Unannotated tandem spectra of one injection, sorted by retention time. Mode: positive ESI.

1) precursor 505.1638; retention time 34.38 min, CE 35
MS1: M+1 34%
184.110(205)
249.037(93)
253.217(999)
431.334(86)
444.331(158)
445.426(312)
459.207(114)
485.556(192)
487.395(526)
496.496(137)

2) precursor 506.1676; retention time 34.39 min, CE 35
253.201(462)
254.206(999)
407.979(53)
443.003(75)
445.690(89)
462.460(58)
467.553(147)
478.922(53)
487.346(83)
488.362(255)

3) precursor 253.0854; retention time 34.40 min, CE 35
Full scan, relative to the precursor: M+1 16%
129.142(103)
151.132(999)
152.132(94)
196.873(54)
225.138(83)
238.173(263)
239.232(85)

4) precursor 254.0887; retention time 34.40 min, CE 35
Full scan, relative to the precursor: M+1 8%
151.011(889)
152.148(999)
226.184(154)
227.130(42)
238.960(160)
240.090(42)

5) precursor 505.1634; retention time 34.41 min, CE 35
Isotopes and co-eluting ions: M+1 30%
253.145(999)
343.098(161)
418.499(85)
431.995(170)
444.140(101)
445.298(326)
469.397(121)
477.327(107)
487.224(714)
488.428(80)

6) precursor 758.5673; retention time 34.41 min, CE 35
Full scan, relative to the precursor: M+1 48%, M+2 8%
477.860(99)
478.705(247)
496.426(999)
498.430(64)
502.344(511)
520.357(89)
573.607(104)
582.319(53)

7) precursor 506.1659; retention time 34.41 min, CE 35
253.129(923)
254.117(999)
335.166(75)
376.697(53)
462.320(44)
478.565(42)
487.734(213)
488.578(136)

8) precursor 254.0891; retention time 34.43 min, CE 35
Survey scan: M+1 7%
129.142(100)
130.118(56)
151.166(812)
152.140(999)
153.104(85)
185.173(49)
226.143(158)
239.136(423)

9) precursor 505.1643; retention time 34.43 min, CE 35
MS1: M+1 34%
184.084(91)
249.178(144)
253.190(642)
379.392(216)
384.208(139)
445.420(307)
459.284(85)
460.794(227)
463.378(116)
487.311(999)

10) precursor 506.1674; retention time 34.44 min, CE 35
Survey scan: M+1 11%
253.162(999)
254.200(717)
487.441(55)

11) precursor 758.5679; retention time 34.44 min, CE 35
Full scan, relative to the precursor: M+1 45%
327.908(81)
443.354(134)
478.378(608)
479.432(84)
496.367(999)
497.465(237)
502.475(520)
539.815(275)
575.487(486)
684.355(209)

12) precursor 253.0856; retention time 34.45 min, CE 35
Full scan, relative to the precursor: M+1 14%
103.039(40)
129.121(129)
151.114(999)
152.172(59)
197.033(42)
238.200(126)

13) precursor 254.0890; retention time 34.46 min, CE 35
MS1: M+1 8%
129.133(115)
130.125(124)
151.076(954)
152.196(999)
168.204(104)
186.222(67)
198.055(166)
226.110(127)
239.142(574)
240.158(78)

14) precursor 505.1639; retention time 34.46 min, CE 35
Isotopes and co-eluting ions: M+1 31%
177.203(176)
184.135(624)
210.980(101)
253.043(648)
262.280(161)
277.144(87)
473.313(111)
485.443(111)
486.564(278)
487.496(999)

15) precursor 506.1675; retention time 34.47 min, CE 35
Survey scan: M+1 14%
253.102(936)
254.173(999)
487.368(98)
488.252(62)

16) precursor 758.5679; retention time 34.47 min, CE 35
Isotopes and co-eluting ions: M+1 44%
457.806(184)
478.408(466)
496.319(999)
497.595(176)
501.031(227)
502.169(766)
502.903(156)
659.298(162)
676.528(157)
688.384(164)

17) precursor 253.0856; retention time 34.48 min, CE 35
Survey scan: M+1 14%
129.060(125)
151.067(999)
197.210(97)
225.174(59)
238.077(183)
239.142(72)

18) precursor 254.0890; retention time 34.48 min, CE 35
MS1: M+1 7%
124.100(78)
130.135(60)
151.145(864)
152.134(999)
167.983(156)
178.077(77)
198.047(83)
226.100(173)
238.074(101)
238.843(229)

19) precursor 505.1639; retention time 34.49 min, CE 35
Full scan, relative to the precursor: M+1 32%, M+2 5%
184.230(481)
253.170(530)
271.033(97)
445.111(339)
446.048(97)
461.894(187)
469.107(169)
477.379(105)
487.284(999)
488.412(100)

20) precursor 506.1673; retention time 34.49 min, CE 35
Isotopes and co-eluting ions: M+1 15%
184.127(88)
253.154(749)
254.220(999)
457.398(52)
487.202(91)
488.108(75)

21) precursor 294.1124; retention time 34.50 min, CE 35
210.073(52)
237.261(80)
249.085(999)
273.089(491)
274.130(223)
276.276(246)
276.945(46)
279.240(58)
281.774(82)

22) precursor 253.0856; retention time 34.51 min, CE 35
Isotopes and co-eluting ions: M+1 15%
129.157(127)
151.094(999)
179.176(50)
197.128(50)
225.282(65)
238.261(159)
239.180(63)

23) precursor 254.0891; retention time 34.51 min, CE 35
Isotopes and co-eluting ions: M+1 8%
129.113(92)
151.135(999)
152.180(935)
184.182(73)
198.230(131)
211.171(63)
226.135(201)
227.244(51)
239.029(188)
240.125(52)

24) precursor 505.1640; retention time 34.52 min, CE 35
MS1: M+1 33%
184.092(304)
237.055(196)
253.250(902)
262.053(272)
340.291(225)
389.136(166)
445.405(999)
460.375(291)
486.698(179)
487.426(476)

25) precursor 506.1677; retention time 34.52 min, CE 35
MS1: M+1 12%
199.060(142)
253.155(999)
254.078(876)
344.312(73)
385.247(79)
446.961(100)
449.431(125)
461.218(92)
477.280(79)
488.479(145)

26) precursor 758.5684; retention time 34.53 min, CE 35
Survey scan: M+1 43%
340.805(101)
376.186(274)
479.385(181)
496.340(164)
497.553(327)
502.507(999)
573.491(290)
575.461(98)
578.852(364)
740.708(181)

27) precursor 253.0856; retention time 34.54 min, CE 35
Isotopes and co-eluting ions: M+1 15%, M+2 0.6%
103.003(49)
129.044(51)
151.025(999)
152.161(80)
169.216(84)
197.105(80)
238.101(258)

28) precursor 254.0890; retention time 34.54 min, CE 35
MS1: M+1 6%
128.851(49)
130.100(142)
151.036(904)
152.062(999)
153.165(72)
168.150(128)
199.208(43)
226.208(156)
239.058(144)
240.121(153)

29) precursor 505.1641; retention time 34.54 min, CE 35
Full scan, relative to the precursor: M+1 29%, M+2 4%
184.185(67)
253.129(999)
262.298(133)
355.239(89)
384.289(231)
444.388(174)
445.173(161)
460.294(153)
477.442(88)
487.298(258)

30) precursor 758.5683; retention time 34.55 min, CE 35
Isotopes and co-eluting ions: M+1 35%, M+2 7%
443.391(66)
459.654(80)
478.512(803)
482.817(93)
496.245(810)
502.275(999)
520.866(103)
573.452(296)
596.328(115)
617.525(57)

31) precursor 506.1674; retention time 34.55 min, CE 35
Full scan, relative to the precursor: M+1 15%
253.206(940)
254.196(999)
263.205(486)
344.687(185)
398.872(222)
461.478(170)
487.165(371)
488.242(882)
494.022(497)
496.513(359)

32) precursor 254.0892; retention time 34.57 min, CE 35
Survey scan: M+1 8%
103.110(44)
130.146(100)
151.071(999)
152.054(749)
153.096(52)
197.255(77)
226.189(204)
239.164(249)

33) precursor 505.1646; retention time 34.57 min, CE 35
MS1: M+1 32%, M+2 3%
253.163(999)
262.098(210)
355.273(169)
424.384(83)
443.684(132)
444.401(99)
445.532(173)
477.409(101)
486.472(127)
487.449(388)

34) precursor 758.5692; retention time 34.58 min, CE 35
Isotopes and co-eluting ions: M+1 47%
248.766(101)
331.323(127)
478.411(120)
496.226(310)
502.405(999)
503.072(120)
554.516(182)
572.623(85)
625.263(121)
740.296(91)

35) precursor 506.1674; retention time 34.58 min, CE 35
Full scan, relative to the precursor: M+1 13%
253.100(999)
254.151(976)
262.171(388)
363.194(354)
399.098(515)
416.349(490)
445.362(460)
446.521(419)
488.561(428)
496.733(647)

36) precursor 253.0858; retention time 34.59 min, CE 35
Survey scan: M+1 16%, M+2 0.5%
129.038(170)
151.108(999)
152.085(73)
225.267(46)
238.094(194)
239.128(169)

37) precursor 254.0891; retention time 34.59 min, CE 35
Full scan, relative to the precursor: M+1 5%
129.057(88)
130.172(212)
151.102(900)
152.097(999)
168.134(78)
226.135(198)
236.135(70)
239.031(250)
240.083(86)

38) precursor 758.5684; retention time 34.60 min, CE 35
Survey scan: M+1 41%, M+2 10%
281.142(187)
306.307(252)
478.286(488)
496.401(743)
502.312(999)
573.272(68)
575.541(50)
639.222(80)
699.607(94)

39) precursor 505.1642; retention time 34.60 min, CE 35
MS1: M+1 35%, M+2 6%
253.140(999)
262.134(295)
384.297(390)
386.452(178)
396.286(299)
444.777(714)
460.262(272)
486.807(925)
487.560(520)
491.796(195)

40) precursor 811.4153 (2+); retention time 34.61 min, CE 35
666.232(140)
680.193(447)
680.960(169)
722.777(129)
736.766(999)
737.494(349)
788.527(252)
794.018(89)
1165.541(201)
1222.508(98)

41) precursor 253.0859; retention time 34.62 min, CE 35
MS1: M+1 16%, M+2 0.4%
129.102(122)
151.122(999)
197.098(57)
225.187(108)
226.164(81)
238.086(280)

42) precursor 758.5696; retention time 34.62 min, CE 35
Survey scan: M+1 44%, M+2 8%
281.233(114)
479.435(126)
496.453(925)
502.507(999)
520.222(64)
583.109(87)
624.382(203)
646.599(102)
660.181(67)
677.358(108)

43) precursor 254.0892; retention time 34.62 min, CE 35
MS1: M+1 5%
129.078(86)
130.098(85)
151.077(864)
152.026(999)
153.121(71)
183.181(68)
198.147(53)
239.136(316)
240.176(157)

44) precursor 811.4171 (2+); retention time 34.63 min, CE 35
666.268(94)
680.257(330)
680.977(105)
722.853(86)
736.916(999)
788.462(121)
793.646(67)
1066.502(59)
1165.525(140)
1222.537(61)

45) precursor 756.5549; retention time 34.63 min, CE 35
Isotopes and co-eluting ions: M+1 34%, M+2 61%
396.159(172)
468.952(268)
478.183(397)
500.337(999)
502.562(369)
518.274(199)
609.510(479)
615.255(133)
669.717(144)
738.262(213)

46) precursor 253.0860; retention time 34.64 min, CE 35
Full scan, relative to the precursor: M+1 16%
129.141(91)
151.047(999)
151.946(92)
225.186(100)
238.154(190)
239.108(74)

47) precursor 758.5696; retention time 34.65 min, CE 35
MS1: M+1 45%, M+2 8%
326.991(48)
477.823(96)
478.431(416)
496.226(587)
502.424(999)
573.419(254)
575.684(68)
656.988(112)
697.225(210)

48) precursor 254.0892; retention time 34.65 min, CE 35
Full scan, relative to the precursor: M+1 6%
129.170(143)
151.073(908)
152.146(999)
168.070(107)
180.070(101)
186.110(55)
198.147(65)
226.102(214)
236.174(51)
239.101(292)

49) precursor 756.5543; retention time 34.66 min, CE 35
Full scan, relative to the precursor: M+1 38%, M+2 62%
441.453(330)
478.527(823)
494.484(468)
496.422(743)
500.199(999)
503.883(232)
573.547(336)
615.640(207)
654.095(212)
725.489(231)

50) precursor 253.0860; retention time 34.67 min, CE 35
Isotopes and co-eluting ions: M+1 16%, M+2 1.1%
129.079(61)
151.008(999)
151.835(53)
225.162(119)
238.117(208)

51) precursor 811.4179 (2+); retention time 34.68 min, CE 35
666.251(91)
680.302(413)
681.020(93)
722.981(133)
736.952(999)
788.361(125)
793.651(92)
1066.525(68)
1165.569(142)
1222.562(68)

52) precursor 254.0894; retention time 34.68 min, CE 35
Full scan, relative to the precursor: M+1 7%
129.102(50)
129.978(92)
151.130(999)
152.045(800)
153.147(76)
168.063(49)
198.247(80)
226.238(123)
236.236(69)
238.946(204)

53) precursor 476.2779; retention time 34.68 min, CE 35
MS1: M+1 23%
335.288(999)
458.141(44)

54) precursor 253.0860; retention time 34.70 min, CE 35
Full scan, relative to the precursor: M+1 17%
129.065(79)
151.128(999)
238.162(97)
239.107(60)

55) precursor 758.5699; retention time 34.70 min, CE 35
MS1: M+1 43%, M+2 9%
325.133(90)
395.115(172)
478.321(280)
496.327(999)
502.360(968)
565.248(105)
573.361(278)
586.791(71)
599.300(338)
677.829(251)

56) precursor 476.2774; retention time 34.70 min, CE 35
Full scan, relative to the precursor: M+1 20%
335.295(999)

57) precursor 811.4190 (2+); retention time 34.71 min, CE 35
666.236(158)
680.365(653)
723.011(185)
728.043(100)
736.819(999)
737.438(352)
788.483(236)
1164.437(99)
1165.440(200)
1222.517(90)

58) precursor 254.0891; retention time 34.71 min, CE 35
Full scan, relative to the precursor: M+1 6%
102.964(64)
129.124(58)
130.089(298)
151.156(999)
152.147(840)
186.240(86)
226.071(99)
227.246(55)
239.176(214)
240.178(161)

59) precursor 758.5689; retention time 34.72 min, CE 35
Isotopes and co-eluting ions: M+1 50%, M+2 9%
428.869(93)
478.378(293)
496.193(999)
498.288(93)
502.174(728)
515.565(224)
611.427(183)
712.304(111)
739.245(289)
740.296(180)

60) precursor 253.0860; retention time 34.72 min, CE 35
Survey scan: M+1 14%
128.992(67)
151.091(999)
167.216(54)
225.175(62)
238.071(138)
239.226(41)

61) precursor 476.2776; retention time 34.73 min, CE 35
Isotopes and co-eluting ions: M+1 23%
335.267(999)

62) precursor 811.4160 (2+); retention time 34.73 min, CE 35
666.595(171)
680.230(587)
680.967(150)
723.028(182)
736.759(999)
737.493(354)
788.493(274)
793.538(88)
1066.499(90)
1165.542(223)

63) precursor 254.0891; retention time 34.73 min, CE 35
129.166(78)
130.064(54)
150.994(999)
152.175(983)
166.003(49)
170.191(58)
196.910(49)
198.147(131)
226.225(98)
239.064(215)

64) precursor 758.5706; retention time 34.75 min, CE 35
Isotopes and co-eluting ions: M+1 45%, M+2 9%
478.439(697)
496.471(504)
500.426(42)
502.425(999)
533.274(63)
573.327(96)
575.477(122)
624.400(76)
740.749(80)

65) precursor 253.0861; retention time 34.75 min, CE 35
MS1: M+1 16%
129.005(94)
141.018(46)
151.158(999)
197.058(118)
225.117(102)
238.204(204)

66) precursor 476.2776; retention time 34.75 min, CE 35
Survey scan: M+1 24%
335.304(999)

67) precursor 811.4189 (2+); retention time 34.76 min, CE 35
666.220(88)
679.832(77)
680.472(393)
723.021(111)
736.917(999)
788.303(106)
788.978(64)
793.661(61)
1164.490(62)
1165.465(134)

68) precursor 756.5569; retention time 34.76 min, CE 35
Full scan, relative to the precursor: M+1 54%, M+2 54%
397.215(256)
430.229(198)
456.192(246)
478.548(746)
496.359(781)
500.366(999)
502.262(906)
636.268(165)
675.566(199)
695.470(654)

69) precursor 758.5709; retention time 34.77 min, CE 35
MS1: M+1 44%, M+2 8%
281.111(106)
477.847(57)
478.489(77)
496.311(895)
500.414(73)
502.243(999)
520.045(197)
573.423(64)
740.608(56)

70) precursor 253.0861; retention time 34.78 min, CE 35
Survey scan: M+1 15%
129.106(77)
151.065(999)
152.123(50)
185.235(91)
197.181(165)
197.998(60)
225.160(104)
235.268(50)
239.186(56)

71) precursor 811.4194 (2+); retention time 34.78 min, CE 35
666.533(124)
680.204(430)
681.070(153)
723.046(146)
728.189(103)
736.759(999)
737.516(277)
788.567(209)
793.696(96)
1165.504(174)

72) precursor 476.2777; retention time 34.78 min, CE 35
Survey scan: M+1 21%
335.239(999)

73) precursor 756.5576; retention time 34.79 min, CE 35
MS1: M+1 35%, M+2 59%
478.364(699)
491.232(119)
496.256(487)
500.279(999)
502.440(157)
533.585(342)
575.036(107)
615.388(156)
625.306(110)
701.457(175)

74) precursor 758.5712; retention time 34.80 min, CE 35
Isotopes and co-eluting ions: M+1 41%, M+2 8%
265.075(166)
329.768(234)
496.255(799)
502.437(999)
505.031(125)
520.237(218)
573.679(65)
586.378(343)
596.631(196)
642.539(134)

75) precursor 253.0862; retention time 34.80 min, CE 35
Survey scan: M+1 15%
129.089(56)
151.045(999)
152.078(83)
167.069(82)
225.201(100)
238.197(151)
239.153(80)

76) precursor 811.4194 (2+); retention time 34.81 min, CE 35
666.520(106)
680.390(516)
723.033(150)
736.339(119)
737.008(999)
788.330(168)
793.624(84)
1164.659(72)
1165.547(156)
1222.550(72)

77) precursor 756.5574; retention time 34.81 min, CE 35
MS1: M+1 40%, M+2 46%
396.154(189)
478.505(473)
496.332(718)
500.385(999)
503.749(220)
572.914(216)
609.534(331)
659.101(340)
695.875(389)
736.571(399)

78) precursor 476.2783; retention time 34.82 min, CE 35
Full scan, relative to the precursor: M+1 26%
335.289(999)

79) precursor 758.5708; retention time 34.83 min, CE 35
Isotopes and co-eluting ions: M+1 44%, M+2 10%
249.960(218)
478.380(864)
496.339(999)
502.422(506)
520.065(545)
551.601(186)
573.455(168)
601.610(411)
621.630(330)
740.527(137)

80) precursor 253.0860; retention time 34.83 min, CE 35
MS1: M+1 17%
129.143(79)
151.070(999)
170.926(50)
185.210(46)
197.083(64)
225.159(100)
235.225(44)
238.186(167)
239.119(88)

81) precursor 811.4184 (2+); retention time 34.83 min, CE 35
666.304(129)
680.195(470)
680.927(212)
722.843(135)
736.743(999)
737.480(342)
788.538(188)
794.120(88)
1164.653(123)
1165.576(172)

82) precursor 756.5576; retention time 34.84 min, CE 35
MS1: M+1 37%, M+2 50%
476.371(376)
478.238(587)
496.388(999)
500.263(949)
504.662(232)
573.472(207)
622.475(138)
658.741(135)
660.774(227)
739.253(302)

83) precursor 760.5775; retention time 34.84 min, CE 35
479.560(258)
480.764(245)
496.588(234)
497.447(303)
498.519(319)
504.496(297)
551.041(400)
575.436(999)
656.372(222)
699.059(396)

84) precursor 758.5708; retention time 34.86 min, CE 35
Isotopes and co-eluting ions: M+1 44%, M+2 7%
478.486(824)
496.392(343)
502.350(999)
573.118(239)
699.379(45)

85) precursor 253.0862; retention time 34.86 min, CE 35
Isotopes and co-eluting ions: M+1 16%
119.096(58)
151.130(999)
152.170(60)
235.078(70)
238.188(183)
239.013(49)

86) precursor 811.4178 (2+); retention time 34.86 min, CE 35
666.217(105)
680.184(470)
680.951(171)
722.813(122)
736.734(999)
737.505(372)
788.503(213)
793.769(141)
1165.490(192)
1222.527(119)

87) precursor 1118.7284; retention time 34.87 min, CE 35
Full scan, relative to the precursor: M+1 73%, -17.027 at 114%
478.188(359)
618.254(349)
648.210(427)
665.339(542)
682.773(715)
776.063(612)
835.639(999)
862.602(969)
973.153(326)
1100.477(512)

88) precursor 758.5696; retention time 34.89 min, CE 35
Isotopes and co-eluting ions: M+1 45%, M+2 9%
281.216(158)
478.419(431)
496.340(421)
501.071(83)
502.527(999)
520.442(154)
573.763(77)
587.591(74)
611.230(140)

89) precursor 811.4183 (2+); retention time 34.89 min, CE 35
666.311(171)
679.789(115)
680.495(601)
722.872(190)
736.807(999)
737.479(363)
788.323(138)
793.608(126)
1165.522(201)
1222.454(101)

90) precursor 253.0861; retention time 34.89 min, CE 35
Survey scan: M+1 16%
129.007(67)
151.040(999)
197.134(66)
225.079(137)
235.125(44)
238.104(149)
239.153(46)

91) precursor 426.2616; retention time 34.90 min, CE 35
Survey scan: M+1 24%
285.296(646)
408.116(999)

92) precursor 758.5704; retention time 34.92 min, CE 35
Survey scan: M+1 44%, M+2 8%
261.160(89)
263.078(90)
319.374(58)
368.114(63)
478.403(544)
496.512(999)
497.548(72)
502.503(573)
573.292(60)
575.600(237)

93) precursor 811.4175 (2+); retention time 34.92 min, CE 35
666.225(96)
680.222(424)
680.974(119)
722.854(124)
736.323(124)
736.991(999)
788.261(134)
788.994(106)
1164.576(90)
1165.517(173)

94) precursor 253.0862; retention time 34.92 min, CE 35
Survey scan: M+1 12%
129.112(95)
151.003(999)
197.086(64)
207.053(69)
225.193(69)
238.041(137)
239.220(67)

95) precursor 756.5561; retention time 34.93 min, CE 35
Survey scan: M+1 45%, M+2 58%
374.875(295)
457.869(192)
476.397(188)
478.478(999)
496.341(346)
500.408(897)
571.734(199)
616.121(229)
627.408(272)
738.526(159)

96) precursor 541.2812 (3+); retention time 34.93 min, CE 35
491.312(152)
497.832(46)
509.674(66)
525.467(60)
680.037(46)
736.535(999)

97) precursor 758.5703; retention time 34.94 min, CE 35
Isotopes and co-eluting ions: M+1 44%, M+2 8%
340.937(121)
478.411(537)
496.477(628)
502.286(999)
520.351(160)
561.482(278)
573.537(321)
575.497(430)
599.087(162)
741.228(184)

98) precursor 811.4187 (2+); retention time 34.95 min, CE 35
666.170(125)
680.186(560)
680.955(155)
722.864(195)
736.731(999)
737.533(498)
788.493(288)
794.050(155)
1164.555(100)
1165.511(217)

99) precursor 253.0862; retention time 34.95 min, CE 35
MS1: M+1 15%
129.096(101)
151.160(999)
197.209(92)
225.195(70)
238.148(119)
239.142(42)

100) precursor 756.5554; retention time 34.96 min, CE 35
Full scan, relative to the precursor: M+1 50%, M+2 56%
478.244(149)
500.352(999)
502.372(165)
609.277(141)
615.777(154)
636.137(119)
653.118(131)
694.176(149)
704.788(125)
738.180(231)

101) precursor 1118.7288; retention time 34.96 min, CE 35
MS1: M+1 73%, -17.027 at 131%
479.151(409)
485.341(104)
502.661(421)
826.560(288)
863.215(90)
987.226(591)
1082.321(228)
1100.749(999)

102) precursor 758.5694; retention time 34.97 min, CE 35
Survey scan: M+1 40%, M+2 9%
281.045(110)
478.418(792)
481.026(124)
496.284(650)
501.569(109)
502.486(999)
559.220(154)
573.622(162)
710.416(292)
739.760(174)

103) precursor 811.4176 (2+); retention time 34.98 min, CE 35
666.263(114)
680.270(492)
681.008(153)
722.989(166)
736.768(999)
737.497(330)
788.599(211)
793.553(125)
1164.661(94)
1165.560(169)

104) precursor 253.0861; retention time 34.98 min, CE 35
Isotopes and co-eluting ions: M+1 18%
129.034(90)
151.022(999)
155.186(47)
225.124(99)
238.127(211)

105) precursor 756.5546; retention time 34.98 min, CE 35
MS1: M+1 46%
271.152(192)
316.207(282)
478.460(444)
496.369(508)
500.322(999)
502.258(193)
627.508(264)
671.883(223)
685.131(253)
738.447(269)

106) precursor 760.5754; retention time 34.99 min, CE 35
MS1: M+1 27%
389.132(131)
498.310(115)
503.601(153)
504.371(251)
558.227(105)
575.465(999)
599.269(113)
662.489(172)
716.328(163)
721.686(255)

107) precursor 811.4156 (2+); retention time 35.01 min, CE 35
666.227(135)
679.927(149)
680.541(485)
723.234(175)
736.938(999)
788.355(137)
788.988(88)
793.582(67)
1165.624(160)
1222.524(79)

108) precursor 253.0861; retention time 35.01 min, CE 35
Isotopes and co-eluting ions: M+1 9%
129.048(57)
151.052(999)
167.081(44)
197.091(71)
225.114(51)
235.139(58)
237.984(179)
239.021(86)

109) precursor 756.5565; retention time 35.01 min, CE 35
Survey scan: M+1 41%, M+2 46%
377.257(212)
478.504(740)
496.175(827)
496.872(215)
500.435(999)
598.288(293)
609.254(234)
615.502(320)
631.262(195)
723.725(298)

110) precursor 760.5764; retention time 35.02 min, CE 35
478.472(106)
479.327(310)
498.283(295)
575.434(999)
594.199(272)
613.470(127)
622.737(203)
696.055(199)
704.773(155)
742.449(216)

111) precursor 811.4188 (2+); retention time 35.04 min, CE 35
666.102(72)
680.337(498)
722.951(137)
736.940(999)
788.476(189)
793.696(73)
1066.507(59)
1164.460(59)
1165.497(166)
1166.483(60)

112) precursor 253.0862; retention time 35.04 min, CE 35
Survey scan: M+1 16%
151.033(999)
152.025(58)
197.087(73)
207.079(51)
217.075(49)
225.181(44)
235.162(101)
238.226(284)

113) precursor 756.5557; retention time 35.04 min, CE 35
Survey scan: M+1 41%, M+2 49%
417.354(239)
419.176(255)
478.561(793)
496.433(999)
500.108(824)
567.949(508)
609.215(328)
619.273(222)
667.243(305)
738.205(234)

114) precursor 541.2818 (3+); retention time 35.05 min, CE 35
491.367(201)
497.827(72)
509.867(89)
525.669(118)
626.359(40)
680.011(70)
736.271(999)
736.911(723)

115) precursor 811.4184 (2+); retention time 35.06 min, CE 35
666.186(143)
680.244(427)
681.034(151)
722.965(184)
736.776(999)
737.488(293)
788.274(121)
789.094(92)
793.572(79)
1165.539(140)

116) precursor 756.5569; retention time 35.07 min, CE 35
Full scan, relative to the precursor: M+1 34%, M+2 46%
494.705(229)
496.265(999)
500.168(964)
559.179(406)
573.325(308)
574.560(246)
615.252(465)
638.472(571)
697.320(175)
738.266(704)

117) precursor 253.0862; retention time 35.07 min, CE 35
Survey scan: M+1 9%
129.040(96)
151.047(999)
152.122(86)
167.120(42)
179.231(71)
197.138(71)
225.246(120)
235.276(42)
238.135(343)
239.115(47)

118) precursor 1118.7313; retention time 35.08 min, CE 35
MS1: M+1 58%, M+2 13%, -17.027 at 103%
666.377(358)
681.293(180)
682.527(356)
826.270(161)
827.116(202)
836.397(173)
956.330(999)
972.237(125)
989.473(637)
1100.770(179)

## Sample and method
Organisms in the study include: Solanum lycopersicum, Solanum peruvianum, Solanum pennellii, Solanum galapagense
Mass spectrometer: LTQ-FT (Thermo Fisher Scientific)
This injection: tissue: fruit; cultivar: LA3858; organism: Solanum peruvianum
Study: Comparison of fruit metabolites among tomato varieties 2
